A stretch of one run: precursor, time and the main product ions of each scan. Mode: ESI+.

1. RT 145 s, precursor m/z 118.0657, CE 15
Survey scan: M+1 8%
113.9941|5.50
118.0662|100.00

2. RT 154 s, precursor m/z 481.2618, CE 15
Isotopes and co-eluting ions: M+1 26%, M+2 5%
113.9406|11.58
115.0535|8.78
137.0606|9.47
147.0828|8.16
160.0528|10.00
161.0559|6.58
171.0465|12.51
175.0773|8.81
186.0219|7.76
188.0454|6.38
189.0546|29.74
203.0701|100.00
204.0741|15.78
233.0726|7.89
233.9779|9.87
261.0047|8.03
280.0782|6.32
304.1532|25.66

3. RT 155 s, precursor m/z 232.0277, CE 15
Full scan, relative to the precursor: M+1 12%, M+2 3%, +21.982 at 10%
121.0652|63.43
125.0104|54.83
128.0626|49.46
130.0723|41.94
131.0622|39.36
132.9057|56.98
134.8917|100.00
146.0603|50.54
150.9182|56.98
157.0758|34.40
161.0601|41.94
162.0613|48.39
165.0657|49.46
166.9304|36.55
177.0529|43.02
184.0479|39.79
192.0567|33.33
193.1719|34.35

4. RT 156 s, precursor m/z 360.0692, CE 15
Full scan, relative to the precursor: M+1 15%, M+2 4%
122.1504|73.83
144.0083|69.19
144.0429|69.14
150.9866|64.60
155.0859|64.60
176.8408|75.34
184.0330|63.04
184.0421|100.00
184.1005|66.11
192.8724|75.34
194.2151|63.04
216.2104|66.11
243.0918|73.83
267.3311|84.57
276.8840|65.82
301.0580|89.21
318.2257|72.27
340.1628|95.36

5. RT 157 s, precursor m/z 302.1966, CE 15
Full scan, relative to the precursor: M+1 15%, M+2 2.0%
127.0557|29.42
131.0505|36.74
132.0835|30.37
140.0617|48.41
151.0785|35.11
154.9956|56.01
160.1102|41.77
167.0848|33.23
175.9829|42.70
195.0750|37.01
198.0220|30.37
198.0442|31.32
201.0657|33.23
217.0343|39.87
217.0489|38.92
230.0858|29.42
261.1124|31.32
302.1987|100.00

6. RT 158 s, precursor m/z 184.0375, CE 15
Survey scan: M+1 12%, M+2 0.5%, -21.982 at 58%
100.9556|75.68
106.0655|100.00
106.9161|51.37
113.9637|64.84
115.0572|78.37
122.0957|40.55
128.0600|40.55
141.0707|61.47
144.0560|78.37
144.9940|51.37
145.0533|54.05
154.0665|40.55
154.0820|64.84
156.0692|56.74
170.1013|100.00
173.0367|37.84

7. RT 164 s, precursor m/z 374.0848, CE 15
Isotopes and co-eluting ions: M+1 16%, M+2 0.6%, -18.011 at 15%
102.0942|25.83
103.0543|47.24
120.0795|24.72
123.0443|49.98
131.0487|30.22
137.8754|34.06
167.9188|26.37
227.1578|33.52
230.0736|31.86
233.8605|26.37
276.0614|40.11
294.1679|100.00
295.1800|26.90
344.6872|23.62
356.0716|61.43
359.9521|27.47
363.0548|23.07
374.0820|65.33

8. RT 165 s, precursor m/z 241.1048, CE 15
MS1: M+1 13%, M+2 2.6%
109.0792|50.98
112.9835|50.68
120.0413|50.98
129.0722|100.00
142.0856|54.88
149.0864|45.09
149.0965|66.65
156.8918|49.02
165.0748|49.02
168.0841|52.93
171.0832|47.07
179.0180|64.70
179.9848|54.88
182.0961|50.98
184.0738|74.51
199.0853|84.33
199.1528|64.70
216.0746|64.70

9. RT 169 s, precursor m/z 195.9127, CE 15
104.0583|20.42
108.0828|52.64
111.0451|20.12
136.9393|24.38
138.0654|23.10
139.0471|19.25
139.0662|28.22
151.0517|61.62
166.0788|35.94
167.0735|100.00
167.0799|35.21
169.1355|23.10
181.0595|24.38
181.1389|43.46

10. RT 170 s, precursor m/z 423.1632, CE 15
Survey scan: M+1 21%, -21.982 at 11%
120.0663|46.04
142.0573|53.96
148.0719|51.32
176.0163|46.04
199.0788|65.77
203.0582|65.77
207.0849|64.45
226.9624|55.27
236.0099|48.68
245.9983|55.27
247.1273|67.14
247.1339|68.60
248.1344|100.00
249.1101|60.25
250.0160|46.04
284.9760|51.32
352.0621|47.36
390.0790|47.36

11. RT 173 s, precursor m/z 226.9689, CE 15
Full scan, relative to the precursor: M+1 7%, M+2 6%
111.0866|5.29
115.0545|13.46
128.0634|5.45
134.1008|4.54
147.0305|4.84
147.9829|100.00
153.0885|5.45
163.0078|5.59
165.0354|6.05
183.1178|5.45
184.1159|4.69

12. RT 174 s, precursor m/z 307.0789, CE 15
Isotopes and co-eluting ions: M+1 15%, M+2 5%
147.0123|32.32
147.9843|60.84
148.0133|5.17
148.9868|6.08
163.0077|100.00
164.0100|5.98
226.9684|10.92

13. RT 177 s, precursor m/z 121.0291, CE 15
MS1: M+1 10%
102.8543|100.00

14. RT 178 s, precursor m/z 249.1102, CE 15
117.0713|9.38
120.9754|10.14
123.0578|10.41
123.0940|12.17
132.9047|100.00
145.9825|13.53
148.9256|9.80
149.9064|68.95
150.9113|15.55
150.9569|9.13
151.9249|13.85
155.0906|16.22
167.9092|11.02
167.9173|47.63
169.0134|18.19
172.9231|13.85
209.1322|15.55
215.1068|9.13

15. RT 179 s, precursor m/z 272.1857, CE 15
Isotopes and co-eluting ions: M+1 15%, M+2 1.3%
102.0527|17.60
116.0522|22.00
117.0487|14.07
119.9686|22.00
128.0869|15.39
144.1014|48.39
145.1059|20.68
152.8398|16.27
168.8703|14.95
169.8031|16.71
199.0769|14.95
211.9573|18.92
213.1112|95.02
216.1763|17.60
227.0775|16.71
237.0633|20.68
257.0621|16.71
272.1881|100.00

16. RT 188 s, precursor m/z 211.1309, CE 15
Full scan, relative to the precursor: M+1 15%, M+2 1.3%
103.0796|23.35
108.0349|34.84
113.9660|31.47
114.0570|29.22
125.0048|25.85
128.0634|38.01
136.8908|41.58
149.9546|21.35
152.8138|38.21
152.8316|26.98
168.0933|25.85
171.1082|28.10
177.1619|48.32
186.0239|23.60
188.9153|26.98
200.8002|31.47
203.9695|39.33
211.1319|100.00

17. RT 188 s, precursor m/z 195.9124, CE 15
103.0530|35.21
113.9648|32.40
117.0358|49.29
123.0405|26.76
128.9736|52.10
131.0479|63.38
131.0583|40.84
133.0773|46.48
135.0935|100.00
142.0745|32.30
149.1086|59.13
150.1096|35.21
157.9807|32.40
166.0787|29.57
167.0349|25.34
177.9042|52.10
179.0057|28.17
180.0668|32.40

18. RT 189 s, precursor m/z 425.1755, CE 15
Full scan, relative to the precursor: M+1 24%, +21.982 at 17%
107.0863|75.00
127.9917|58.74
133.1047|43.75
160.9700|47.51
161.0962|39.62
163.1113|51.27
177.1281|63.77
181.9958|39.99
189.0868|43.75
198.0799|56.25
217.1580|83.74
235.1718|44.75
249.0761|100.00
251.0663|42.50
251.1274|63.77
251.1592|41.16
339.7264|46.24
373.4577|48.75

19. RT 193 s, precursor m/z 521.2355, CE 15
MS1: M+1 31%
127.0612|52.64
153.9837|59.18
159.0789|48.97
182.1072|53.08
187.0933|48.97
229.0430|81.64
290.1017|48.97
312.2508|77.54
314.9910|55.08
325.0873|77.54
335.1093|59.18
346.1493|55.08
408.0169|51.03
437.2376|87.74
441.1283|61.23
494.0863|71.44
497.5122|71.44
521.2392|100.00

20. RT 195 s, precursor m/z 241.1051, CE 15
105.0354|100.00
111.0452|56.74
116.0666|54.05
139.0353|75.68
151.0403|59.47
157.8903|62.16
162.9911|72.95
171.0940|91.89
175.0376|81.10
181.0887|62.16
182.9345|59.47
183.0852|78.37
187.1239|56.74
195.1015|56.74
196.0806|67.58
197.0851|64.84
198.9679|54.05
199.0232|56.74

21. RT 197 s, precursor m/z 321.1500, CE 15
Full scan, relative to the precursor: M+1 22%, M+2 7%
107.0865|57.91
116.9827|71.92
120.0244|100.00
136.0314|42.11
145.1045|66.65
151.9020|47.36
167.0349|40.36
182.0719|43.85
203.0705|59.67
208.0674|96.48
209.1370|42.11
210.0278|43.85
215.8254|47.36
233.0518|89.45
261.1053|40.36
264.8305|57.91
269.1856|40.36
310.7940|40.36

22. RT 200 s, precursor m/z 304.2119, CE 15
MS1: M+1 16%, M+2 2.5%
102.0702|20.78
107.0881|25.61
108.1337|20.29
128.9262|37.21
128.9739|20.29
130.0658|29.96
137.0279|21.25
144.1035|73.19
159.0919|22.71
161.0293|19.32
209.8715|27.05
225.8877|28.49
227.1303|24.16
228.2186|24.63
230.8098|19.81
274.2913|24.16
296.1709|46.39
304.2110|100.00

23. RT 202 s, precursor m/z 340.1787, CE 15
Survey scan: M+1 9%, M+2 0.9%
134.0952|36.47
136.8634|35.13
147.0470|95.95
159.9981|40.55
167.1208|83.79
171.9848|85.25
174.0163|59.47
183.9993|50.00
189.0537|32.42
216.0580|35.13
222.0164|39.18
224.2246|39.18
225.9725|29.74
235.8689|32.35
257.0341|100.00
275.1324|64.84
305.1253|59.47
325.1461|37.84

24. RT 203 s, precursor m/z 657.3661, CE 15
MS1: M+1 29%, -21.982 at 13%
157.0181|20.18
199.1313|30.15
199.9087|32.81
214.9651|21.29
263.0317|16.86
265.9490|16.86
270.9670|16.86
300.2884|23.95
305.0337|27.49
343.0897|27.49
351.2185|16.86
439.3206|21.29
470.5752|29.27
490.2480|24.84
502.9672|25.73
582.2628|25.73
592.7940|21.29
657.3632|100.00

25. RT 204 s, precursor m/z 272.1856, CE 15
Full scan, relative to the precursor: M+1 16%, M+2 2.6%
106.0276|57.37
128.9503|45.90
129.0815|50.83
139.1342|73.78
145.1025|44.26
150.9164|100.00
154.1606|75.39
170.0623|54.10
186.7765|47.53
188.1898|44.26
200.0762|45.90
211.1089|73.78
211.2425|40.99
216.0984|77.05
238.7339|45.90
240.8845|49.17
252.9433|54.10
258.1337|59.03

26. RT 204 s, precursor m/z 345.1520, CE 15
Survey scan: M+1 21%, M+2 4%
113.9085|3.22
129.9426|6.54
130.0629|3.01
138.0380|3.01
145.9771|5.08
183.0991|2.70
197.1316|2.70
201.1322|2.90
208.8887|5.39
209.8693|4.46
221.1921|4.15
226.1338|3.22
235.0881|2.80
241.9726|4.46
298.9238|3.32
318.9120|4.15
320.1607|3.63
345.1532|100.00

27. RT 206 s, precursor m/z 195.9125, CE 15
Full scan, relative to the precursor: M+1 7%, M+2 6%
105.0023|41.67
110.0699|37.50
113.9637|45.51
117.9599|54.15
118.9219|29.17
120.9544|47.92
121.0295|47.92
142.0782|81.25
151.0539|50.00
156.9628|68.75
164.0036|32.89
169.0663|62.50
178.9135|100.00

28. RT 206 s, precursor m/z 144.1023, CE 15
114.0267|16.47
115.0544|43.53
133.0479|8.83
133.0520|41.21
142.0667|20.94
144.1011|100.00

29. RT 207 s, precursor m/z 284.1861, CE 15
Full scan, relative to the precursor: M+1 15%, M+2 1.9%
105.0705|87.70
128.0636|67.68
139.0331|58.45
144.1038|69.24
175.0101|67.68
184.0770|53.52
187.0076|49.22
209.8699|74.32
215.1272|100.00
218.9590|58.45
224.0773|53.86
228.2516|50.78
232.1844|56.93
241.8415|84.62
249.1308|49.22
260.1429|56.93
268.0533|50.78
284.1869|53.86

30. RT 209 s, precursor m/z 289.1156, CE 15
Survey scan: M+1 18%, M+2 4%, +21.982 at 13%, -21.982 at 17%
108.0656|48.24
115.0536|100.00
119.0881|52.93
126.0551|70.61
130.0666|52.93
132.0579|58.84
168.9216|51.76
172.9996|60.01
188.0461|85.89
201.0915|44.70
203.0680|55.57
203.0730|99.71
203.9436|45.87
209.0825|43.53
229.8730|76.46
243.0787|44.70
245.0906|45.87
289.1149|88.23

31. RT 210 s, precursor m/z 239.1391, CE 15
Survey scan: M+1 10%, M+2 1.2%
121.1042|62.94
132.9048|42.60
134.0960|100.00
134.8927|35.18
137.0606|59.28
137.0832|50.00
144.0416|66.65
148.0762|37.04
149.0619|44.43
152.0654|35.18
166.0799|75.93
172.0005|40.75
172.9924|75.93
174.0239|35.18
174.8786|38.72
184.0746|37.04
195.1132|40.75
196.0653|36.57

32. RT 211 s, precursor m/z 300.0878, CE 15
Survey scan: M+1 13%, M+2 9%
101.0175|73.19
107.0469|54.93
121.0310|51.81
125.0562|41.06
128.8704|42.85
131.0185|51.81
147.0571|48.22
152.0152|41.06
156.0612|58.94
158.0799|46.44
159.0459|100.00
165.0531|60.69
170.0995|48.22
195.8696|40.94
227.1176|62.50
259.0537|71.44
263.0602|46.44
270.2080|50.00

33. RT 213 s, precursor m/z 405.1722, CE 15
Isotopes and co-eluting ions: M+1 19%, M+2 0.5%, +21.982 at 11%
100.0537|19.01
151.0403|14.59
168.0172|17.98
177.0781|8.48
188.0680|13.92
199.0388|9.84
202.0146|8.83
220.0343|12.22
221.9820|10.52
229.0896|8.14
249.0937|12.56
262.1210|8.14
287.0524|8.83
359.1687|11.20
385.9826|9.84
388.1451|8.83
405.1664|36.43
405.1776|100.00

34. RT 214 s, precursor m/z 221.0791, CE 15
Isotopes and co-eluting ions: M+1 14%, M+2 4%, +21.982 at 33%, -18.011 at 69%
108.9660|40.38
110.9727|75.00
114.0476|42.31
119.0203|42.31
124.8976|28.86
128.0625|32.69
131.0147|30.76
138.9656|40.38
138.9850|30.76
143.0845|55.76
161.0726|57.62
168.0295|67.29
171.0791|51.90
173.0972|28.86
178.0782|39.92
179.0857|40.38
181.0620|100.00
187.0368|44.24

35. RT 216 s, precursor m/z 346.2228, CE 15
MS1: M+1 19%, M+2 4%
121.1034|38.77
131.0310|34.01
177.8274|23.80
193.8776|25.17
212.7919|51.03
226.9197|24.49
241.1470|40.82
244.8478|29.25
268.9467|32.64
283.2455|23.80
283.8411|28.56
296.9243|23.80
300.8874|24.49
305.6907|38.77
308.1221|31.30
315.2331|34.69
329.0792|42.85
346.2250|100.00

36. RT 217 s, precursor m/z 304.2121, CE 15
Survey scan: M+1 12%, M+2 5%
120.0808|70.02
124.0768|56.69
147.0567|54.69
153.0738|58.35
159.1170|54.98
160.9744|48.34
162.0908|100.00
172.9855|58.35
184.0094|48.14
188.0971|70.02
192.9775|46.66
203.8967|54.79
209.8726|87.35
209.8784|44.34
224.0609|54.98
226.0597|73.34
245.9100|46.66
246.1497|46.66

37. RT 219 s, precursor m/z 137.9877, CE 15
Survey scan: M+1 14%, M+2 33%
126.7877|100.00

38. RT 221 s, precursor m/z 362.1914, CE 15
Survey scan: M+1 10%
156.0888|37.35
183.0145|36.06
190.0835|36.13
197.0657|31.32
207.1177|48.19
209.1196|33.74
227.0935|78.32
234.8698|39.77
250.8753|28.91
251.0093|40.97
258.0781|28.91
259.0703|63.87
265.1765|100.00
266.9986|34.94
302.7786|48.19
325.3804|34.94
350.2970|56.64
362.1891|33.74

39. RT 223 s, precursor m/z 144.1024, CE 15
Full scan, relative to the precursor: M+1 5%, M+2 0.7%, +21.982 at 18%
115.0556|85.55
144.1024|100.00

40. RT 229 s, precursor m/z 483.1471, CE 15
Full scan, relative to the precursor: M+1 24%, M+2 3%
289.1056|4.93
307.1156|100.00
308.1187|16.26
469.1178|4.03

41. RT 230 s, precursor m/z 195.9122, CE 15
113.0415|77.88
113.9635|100.00
121.0958|43.90
155.9758|53.66
188.9485|56.10

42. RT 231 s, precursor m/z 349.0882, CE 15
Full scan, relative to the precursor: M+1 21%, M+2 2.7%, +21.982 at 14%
109.9630|36.67
130.0640|100.00
151.0476|35.62
151.0758|38.35
151.0965|36.62
158.0633|69.87
163.0079|46.58
174.0035|60.25
189.8719|50.68
190.0285|46.58
197.2216|47.95
215.9745|67.14
250.9035|46.58
309.8338|52.05
325.1108|38.35
334.0940|41.09
339.9315|38.35
345.9000|39.72

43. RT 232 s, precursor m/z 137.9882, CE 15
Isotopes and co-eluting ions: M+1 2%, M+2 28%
123.4214|100.00

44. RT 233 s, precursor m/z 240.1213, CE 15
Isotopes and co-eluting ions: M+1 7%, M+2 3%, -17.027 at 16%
106.0714|40.38
107.0852|34.57
119.0518|42.31
130.9108|57.71
135.0843|84.62
136.9853|42.31
151.0798|42.31
152.9872|100.00
155.9486|51.90
157.1004|43.87
158.1029|36.55
166.0758|43.68
180.9418|34.62
182.0858|48.07
187.0429|71.14
194.0302|76.90
212.1466|34.62
224.1046|44.24

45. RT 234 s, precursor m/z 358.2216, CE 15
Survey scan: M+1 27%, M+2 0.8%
107.0490|69.87
141.0042|75.00
150.9821|60.01
157.9809|64.99
166.0121|70.02
175.0109|67.48
181.0979|75.00
189.0234|100.00
209.0790|75.00
215.0410|70.02
221.0494|72.51
225.0977|82.52
244.0309|95.02
262.8741|85.01
300.1027|85.01
302.8060|64.99
307.0908|92.48
320.7985|79.98

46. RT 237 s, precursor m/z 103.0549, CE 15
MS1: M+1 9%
102.0460|25.22
103.0552|100.00

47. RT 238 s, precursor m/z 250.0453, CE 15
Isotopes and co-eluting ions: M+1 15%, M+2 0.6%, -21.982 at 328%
109.0665|18.53
115.0535|15.09
132.9016|17.29
132.9064|52.54
133.9124|18.53
137.0617|53.47
148.9197|13.37
149.9067|100.00
150.9086|31.88
150.9160|51.03
151.9222|26.29
161.0583|18.64
167.9084|13.37
167.9183|44.38
187.0745|25.85
234.0573|19.40
245.0114|13.79
250.0450|13.79

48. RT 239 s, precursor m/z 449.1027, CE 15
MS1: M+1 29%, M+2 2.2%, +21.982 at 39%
149.0021|5.16
153.0195|10.80
163.0379|4.17
188.0713|4.30
193.1323|5.65
236.9478|4.30
252.0129|5.16
273.0777|9.33
273.1101|100.00
300.9801|4.05
324.0867|4.05

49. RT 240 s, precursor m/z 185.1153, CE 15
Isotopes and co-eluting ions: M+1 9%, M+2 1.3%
102.9646|32.76
109.9063|41.38
116.9144|25.85
126.0878|32.76
127.8618|41.38
130.0765|29.32
132.1230|25.85
134.9424|60.35
135.8516|27.59
143.0870|31.03
145.0392|25.85
155.0628|27.59
167.0423|43.12
170.2215|100.00

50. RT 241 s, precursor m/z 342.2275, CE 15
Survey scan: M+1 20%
105.0693|36.43
121.1008|58.15
123.1073|41.85
135.1168|43.87
145.1007|53.08
159.0308|41.85
162.0635|50.00
162.0829|62.26
163.1122|100.00
164.9982|44.90
169.0865|69.38
199.1837|46.95
221.0887|43.87
224.1096|32.64
231.0324|36.74
285.0758|38.77
314.9687|52.05
342.2296|50.00

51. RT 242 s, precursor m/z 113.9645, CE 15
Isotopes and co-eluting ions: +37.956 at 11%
102.4570|100.00

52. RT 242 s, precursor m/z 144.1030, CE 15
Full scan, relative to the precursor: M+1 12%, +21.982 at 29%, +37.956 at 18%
104.0114|16.54
115.0562|17.30
144.1047|100.00

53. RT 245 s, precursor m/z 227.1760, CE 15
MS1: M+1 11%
115.0535|50.44
130.9097|26.22
130.9910|25.81
134.1473|85.25
140.0614|29.52
140.9567|31.15
149.9088|29.52
150.9151|31.15
164.9394|32.79
164.9919|52.44
168.0816|22.95
171.0123|100.00
199.0911|29.52
211.0996|30.98
221.0811|31.15

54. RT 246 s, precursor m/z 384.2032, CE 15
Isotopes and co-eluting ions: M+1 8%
124.0188|50.83
129.0670|67.77
132.9044|42.38
132.9693|38.99
173.0872|100.00
189.8660|40.67
200.8591|47.46
207.1616|54.25
212.9000|74.56
214.8730|91.50
222.0438|44.07
241.0156|77.98
254.1057|40.67
264.0786|47.46
285.1571|91.50
322.9904|42.38
338.7561|44.07
357.8392|44.07

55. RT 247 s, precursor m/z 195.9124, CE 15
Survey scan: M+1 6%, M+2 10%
107.0530|78.59
132.9036|67.86
151.0833|85.73
155.0010|100.00
161.0352|50.00
176.8553|64.23

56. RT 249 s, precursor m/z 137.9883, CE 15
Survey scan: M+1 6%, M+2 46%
108.3241|100.00
109.9846|13.82

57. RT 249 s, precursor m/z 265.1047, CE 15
115.0535|40.60
126.0901|29.71
132.9022|38.62
135.0442|50.49
136.9295|57.42
147.0456|55.47
151.9224|54.44
153.9117|20.79
156.8905|100.00
158.0694|33.67
166.9334|39.60
171.0815|27.73
179.9758|20.79
184.9950|50.49
190.0634|35.64
223.0724|39.60
243.0521|20.79
247.0760|23.77

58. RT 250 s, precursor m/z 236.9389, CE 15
123.8933|14.36
125.0709|28.20
126.9836|15.38
132.9040|72.17
133.9118|100.00
144.1119|28.20
149.9066|24.78
150.0950|22.22
150.9028|21.36
150.9153|84.62
158.1006|26.49
163.1038|20.32
167.9174|15.93
169.9348|17.09
179.9174|14.53
196.0439|29.91
197.0980|16.24
222.1189|27.34

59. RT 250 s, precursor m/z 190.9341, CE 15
107.0493|54.69
107.0535|7.73
107.9600|22.02
110.9740|23.75
120.0592|22.50
128.0658|26.25
132.9051|62.50
133.0767|20.00
135.0442|100.00
149.0619|17.50
149.9075|41.26
165.0736|36.25
167.0434|18.75
178.0781|22.50
189.0687|27.49
190.9351|17.50

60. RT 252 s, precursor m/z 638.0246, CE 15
155.0829|44.70
158.0927|52.29
181.1007|51.51
214.0792|54.83
214.0855|78.32
237.1038|53.81
308.6982|49.24
317.3833|46.22
486.3014|48.36
543.3283|69.53
560.9980|69.24
564.8759|50.78
613.3721|100.00
623.3533|73.49
626.3056|57.57
629.3228|45.46
629.3448|50.78
632.0266|40.16

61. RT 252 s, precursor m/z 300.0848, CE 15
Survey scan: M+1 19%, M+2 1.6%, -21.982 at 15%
109.9823|31.03
128.9846|16.78
133.0653|29.49
140.1179|19.32
152.9881|15.77
155.0701|24.91
157.0603|14.25
166.0760|24.91
194.0051|38.13
200.0972|27.47
207.0146|14.75
213.0667|14.25
218.9746|16.78
223.2559|14.75
228.0871|54.93
228.0958|15.37
229.0954|16.78
243.1143|100.00

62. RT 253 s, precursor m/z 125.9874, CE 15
120.7066|100.00

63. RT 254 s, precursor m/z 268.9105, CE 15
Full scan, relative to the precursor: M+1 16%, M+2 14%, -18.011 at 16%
103.0477|19.06
119.0495|30.79
121.9983|20.52
142.0772|18.31
144.0482|21.95
145.1006|34.45
147.0509|24.18
153.0242|100.00
166.9362|21.25
171.0486|29.32
187.0099|20.52
191.0388|75.98
194.0810|30.79
197.9055|21.98
207.0766|20.52
209.0501|63.77
210.0562|20.52
213.0380|20.45

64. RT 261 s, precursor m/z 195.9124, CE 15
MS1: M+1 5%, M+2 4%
105.0683|36.28
108.0537|25.02
110.9746|23.77
115.9632|35.50
115.9667|10.52
138.0897|20.02
141.0712|51.32
143.0216|32.52
143.0870|100.00
148.0083|22.52
166.0730|32.52
167.0151|18.76
168.0884|21.26
180.0698|52.54

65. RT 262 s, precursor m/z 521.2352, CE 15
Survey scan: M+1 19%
107.0617|20.44
129.0670|21.13
167.0049|36.35
170.0567|23.47
225.9598|20.44
260.0871|21.21
260.8843|21.97
270.9955|25.00
311.1973|25.74
329.2159|33.33
344.8767|20.44
345.2021|100.00
348.0381|21.21
362.1650|18.94
382.4375|21.97
415.7972|18.17
417.8407|23.47
441.1235|21.21

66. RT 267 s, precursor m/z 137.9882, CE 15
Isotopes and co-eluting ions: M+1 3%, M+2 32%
116.0578|93.33
117.9981|100.00

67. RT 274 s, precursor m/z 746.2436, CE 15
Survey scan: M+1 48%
222.0340|53.86
245.0871|55.76
266.0708|44.24
271.0638|53.86
353.2029|42.31
357.0883|59.62
365.0667|53.86
458.8845|63.48
466.9692|50.00
476.9426|63.48
480.2879|100.00
529.0417|50.00
554.2088|59.62
593.9710|48.07
595.1966|44.24
667.0037|50.00
701.1918|71.14
723.8773|82.71

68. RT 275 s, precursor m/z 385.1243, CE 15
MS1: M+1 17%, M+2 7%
124.0563|57.52
143.0824|83.35
160.1185|58.35
175.1485|63.87
185.0847|61.13
188.9899|61.13
198.9802|54.93
206.0573|97.22
207.8821|100.00
215.0982|77.78
236.0133|55.57
258.1207|58.35
265.9686|91.65
266.8417|100.00
269.9998|83.35
289.1384|61.13
289.8813|75.00
307.1907|63.87

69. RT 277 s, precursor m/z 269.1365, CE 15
113.9376|48.93
122.9100|50.44
147.0755|90.77
148.9204|78.71
149.0966|46.80
149.9077|65.97
152.9668|53.17
166.9153|78.71
166.9303|63.82
167.9231|69.73
172.9905|65.97
173.8716|48.93
200.9322|57.47
208.1327|53.17
221.9702|100.00
225.0704|63.82
255.9353|82.96
258.1419|53.17

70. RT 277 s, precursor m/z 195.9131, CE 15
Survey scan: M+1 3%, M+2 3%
102.0502|55.32
111.0428|100.00
113.9592|61.72
116.9627|46.80
117.9361|53.17
120.9547|65.97
124.9880|61.72
128.1425|44.48
150.0695|35.47
154.0581|34.03
172.8670|48.88
178.1217|46.31

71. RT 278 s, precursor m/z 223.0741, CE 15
100.9314|39.21
110.9783|44.29
113.9623|54.88
116.1494|29.42
127.0562|38.75
139.0397|31.37
140.8951|41.19
142.0520|35.30
142.9095|37.26
148.9237|60.79
149.9061|100.00
150.9183|47.07
162.0132|29.42
167.0448|27.44
167.9156|58.84
172.9963|88.23

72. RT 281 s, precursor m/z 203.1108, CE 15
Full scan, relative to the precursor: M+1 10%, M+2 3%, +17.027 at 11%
113.9628|48.63
114.9617|61.57
147.9139|51.86
165.0544|71.34
190.9546|100.00

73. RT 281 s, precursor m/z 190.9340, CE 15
105.0702|65.28
107.0499|44.90
115.0526|30.62
116.0595|51.03
120.0482|44.90
128.0618|30.62
132.9035|55.08
132.9644|44.90
135.0441|100.00
136.0471|42.85
147.1163|36.74
158.0354|30.62

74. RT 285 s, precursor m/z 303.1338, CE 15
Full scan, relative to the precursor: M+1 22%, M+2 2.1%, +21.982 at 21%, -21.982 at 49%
103.0508|55.57
134.9781|49.19
145.0668|53.96
153.0713|66.65
172.8614|53.96
185.1318|80.08
188.0375|100.00
188.0691|57.13
188.1143|47.61
209.8754|55.57
211.1493|69.82
227.1406|53.96
227.8830|68.26
229.1361|61.91
230.1195|55.57
234.7447|88.87
239.1801|47.61
258.1133|60.30

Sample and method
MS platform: Waters SYNAPT G2-S
